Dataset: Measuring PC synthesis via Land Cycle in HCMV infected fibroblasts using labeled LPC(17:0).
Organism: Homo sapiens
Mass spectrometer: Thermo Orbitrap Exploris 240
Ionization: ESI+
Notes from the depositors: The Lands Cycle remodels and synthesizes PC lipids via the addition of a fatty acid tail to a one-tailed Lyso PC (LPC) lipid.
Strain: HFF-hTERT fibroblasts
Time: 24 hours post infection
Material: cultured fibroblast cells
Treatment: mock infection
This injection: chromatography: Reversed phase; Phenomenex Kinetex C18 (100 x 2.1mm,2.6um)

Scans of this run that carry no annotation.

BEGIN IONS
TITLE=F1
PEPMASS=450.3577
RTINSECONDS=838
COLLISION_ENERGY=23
444.2316 923
380.8994 859
167.0628 799
166.1102 790
138.8647 769
87.9059 999
67.9694 834
62.9253 848
END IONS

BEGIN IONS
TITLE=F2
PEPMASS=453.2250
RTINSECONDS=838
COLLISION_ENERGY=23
453.2242 999
359.2724 36
273.7275 30
183.1748 44
155.1429 71
133.0863 40
109.1009 42
85.1009 30
81.0698 74
71.0856 38
66.0584 32
57.0699 47
END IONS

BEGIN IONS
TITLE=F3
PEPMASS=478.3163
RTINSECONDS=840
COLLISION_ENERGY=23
375.4177 964
343.2262 999
288.2035 822
239.0492 973
234.7644 874
170.8242 988
127.8476 845
101.8531 854
END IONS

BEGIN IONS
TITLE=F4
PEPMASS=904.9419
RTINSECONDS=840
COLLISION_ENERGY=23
885.4200 21
869.8009 21
746.0422 20
647.6595 24
606.5577 25
605.5483 283
604.5366 116
603.5331 125
533.9460 21
383.3123 19
333.8599 21
153.9555 21
102.1276 999
END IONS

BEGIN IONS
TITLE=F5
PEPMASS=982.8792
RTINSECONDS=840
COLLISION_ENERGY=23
982.8868 999
949.3634 360
844.1096 361
773.8844 323
583.6901 323
489.2266 326
315.2946 319
282.2632 334
251.1149 397
224.7539 327
223.8250 321
159.8885 304
END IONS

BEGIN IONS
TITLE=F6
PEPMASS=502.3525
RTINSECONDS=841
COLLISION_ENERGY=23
485.7751 551
415.0366 965
403.1404 550
365.1350 570
299.0622 999
281.0521 669
167.0554 624
149.0449 763
121.0959 480
118.9335 482
97.9618 570
92.0290 533
57.0177 570
END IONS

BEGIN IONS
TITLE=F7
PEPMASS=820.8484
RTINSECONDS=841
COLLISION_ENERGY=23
541.4775 937
369.9388 999
170.0396 857
85.9056 986
END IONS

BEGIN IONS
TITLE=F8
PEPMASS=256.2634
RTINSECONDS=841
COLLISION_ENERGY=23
256.2632 999
256.1857 8
END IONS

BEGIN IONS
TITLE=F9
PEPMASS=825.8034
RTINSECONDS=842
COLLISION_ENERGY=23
825.8030 999
628.8966 7
552.5061 12
547.5283 7
441.3052 7
398.0623 7
372.4571 7
278.3112 7
226.0387 7
END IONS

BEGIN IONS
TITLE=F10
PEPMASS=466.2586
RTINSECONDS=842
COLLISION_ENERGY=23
381.1663 999
220.1881 822
218.0023 909
205.2012 935
160.7992 863
121.1362 873
54.9223 926
END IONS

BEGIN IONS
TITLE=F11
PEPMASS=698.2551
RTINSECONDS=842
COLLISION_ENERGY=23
510.7125 165
509.4542 442
481.4234 269
369.1213 373
295.1035 364
239.0950 301
236.2508 180
225.0429 280
102.1276 999
END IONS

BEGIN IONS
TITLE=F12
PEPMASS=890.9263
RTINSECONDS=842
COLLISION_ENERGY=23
663.5645 550
553.0223 536
514.7274 576
454.0487 511
239.0726 479
211.9793 509
206.0013 502
168.0887 551
102.1279 999
END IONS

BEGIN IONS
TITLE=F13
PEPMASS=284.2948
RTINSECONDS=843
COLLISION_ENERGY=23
284.2946 999
END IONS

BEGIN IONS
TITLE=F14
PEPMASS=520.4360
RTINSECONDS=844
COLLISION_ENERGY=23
333.4638 963
277.8987 799
105.3346 999
92.0018 886
89.1740 910
84.4214 810
79.6126 937
77.3806 799
62.5462 827
END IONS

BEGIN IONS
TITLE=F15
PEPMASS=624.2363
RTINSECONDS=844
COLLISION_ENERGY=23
574.0914 687
522.7623 662
444.7448 706
295.1339 728
259.8927 655
239.0942 999
173.0006 631
161.0336 705
END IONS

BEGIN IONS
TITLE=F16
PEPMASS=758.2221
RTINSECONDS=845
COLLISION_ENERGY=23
758.2191 80
503.1073 688
434.2066 38
429.0891 585
415.0374 433
359.0284 354
355.0698 418
344.0613 43
341.0182 160
300.0620 42
299.0617 999
295.1043 86
281.0509 373
239.0952 191
225.0436 143
221.0850 163
184.0736 89
167.0557 119
149.0451 134
130.0212 38
101.0071 36
END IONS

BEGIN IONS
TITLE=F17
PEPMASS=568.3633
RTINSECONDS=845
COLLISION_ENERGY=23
483.2738 999
207.6437 456
144.7934 453
107.7254 448
72.8510 464
70.6044 489
65.1557 462
END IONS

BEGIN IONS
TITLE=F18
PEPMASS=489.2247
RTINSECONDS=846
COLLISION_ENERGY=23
489.2249 999
433.2510 24
377.1890 14
203.7678 8
116.8506 10
94.0950 8
92.0705 9
END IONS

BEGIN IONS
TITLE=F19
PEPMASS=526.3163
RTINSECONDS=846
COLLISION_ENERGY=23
515.2097 246
508.2286 205
441.2247 999
359.3071 223
327.2019 304
278.0234 227
202.1931 215
177.1770 250
END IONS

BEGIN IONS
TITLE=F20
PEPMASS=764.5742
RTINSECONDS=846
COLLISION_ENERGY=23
663.4517 258
607.3910 199
437.2147 53
254.9738 49
102.1276 999
END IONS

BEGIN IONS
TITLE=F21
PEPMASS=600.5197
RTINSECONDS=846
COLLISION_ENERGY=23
544.7155 786
415.2525 999
252.0652 797
233.9763 771
133.0861 776
98.0312 703
70.0046 808
END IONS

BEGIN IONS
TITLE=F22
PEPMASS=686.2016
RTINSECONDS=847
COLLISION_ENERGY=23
686.2040 114
632.9758 65
542.8582 60
515.1603 61
491.0525 96
480.8215 72
477.0762 65
465.0156 66
447.1170 71
431.0867 999
430.0894 492
429.0887 497
397.1897 58
378.0679 57
361.0269 241
360.0299 79
359.0284 304
357.0673 437
356.0709 173
355.0695 340
343.0169 71
299.0617 71
241.0924 84
239.0951 232
225.0429 80
221.0843 92
186.8098 68
73.0467 64
END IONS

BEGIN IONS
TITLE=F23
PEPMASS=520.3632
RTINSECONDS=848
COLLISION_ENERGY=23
305.8211 999
233.8339 923
201.8240 935
134.9510 957
END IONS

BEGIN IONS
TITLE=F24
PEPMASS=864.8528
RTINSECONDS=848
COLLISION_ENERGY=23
692.6697 133
577.5182 210
307.3741 167
202.0656 216
155.8627 142
102.1275 999
END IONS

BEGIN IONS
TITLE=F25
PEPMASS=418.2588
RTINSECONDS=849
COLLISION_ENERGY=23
224.8204 920
211.8017 969
145.9514 992
130.0653 997
130.0587 999
61.9618 889
END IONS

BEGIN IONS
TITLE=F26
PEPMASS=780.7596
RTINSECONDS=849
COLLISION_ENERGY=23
184.0733 999
162.1320 715
96.9688 612
91.9180 670
END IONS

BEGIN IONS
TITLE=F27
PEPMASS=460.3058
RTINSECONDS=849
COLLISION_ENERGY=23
320.3349 932
193.9155 999
172.9821 982
119.9862 820
113.9937 773
79.0344 801
78.0922 849
END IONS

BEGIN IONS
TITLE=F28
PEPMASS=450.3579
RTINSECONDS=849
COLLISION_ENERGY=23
280.2900 999
235.2406 948
203.8982 898
78.9022 865
END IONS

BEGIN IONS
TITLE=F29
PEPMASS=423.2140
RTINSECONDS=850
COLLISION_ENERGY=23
423.2140 999
326.9272 9
326.3529 9
155.1520 10
133.0857 14
89.0597 16
END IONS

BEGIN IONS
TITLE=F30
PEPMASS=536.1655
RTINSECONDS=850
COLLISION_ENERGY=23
503.1077 427
415.0372 376
310.1319 234
299.0613 999
281.0519 229
202.0871 250
84.0396 208
END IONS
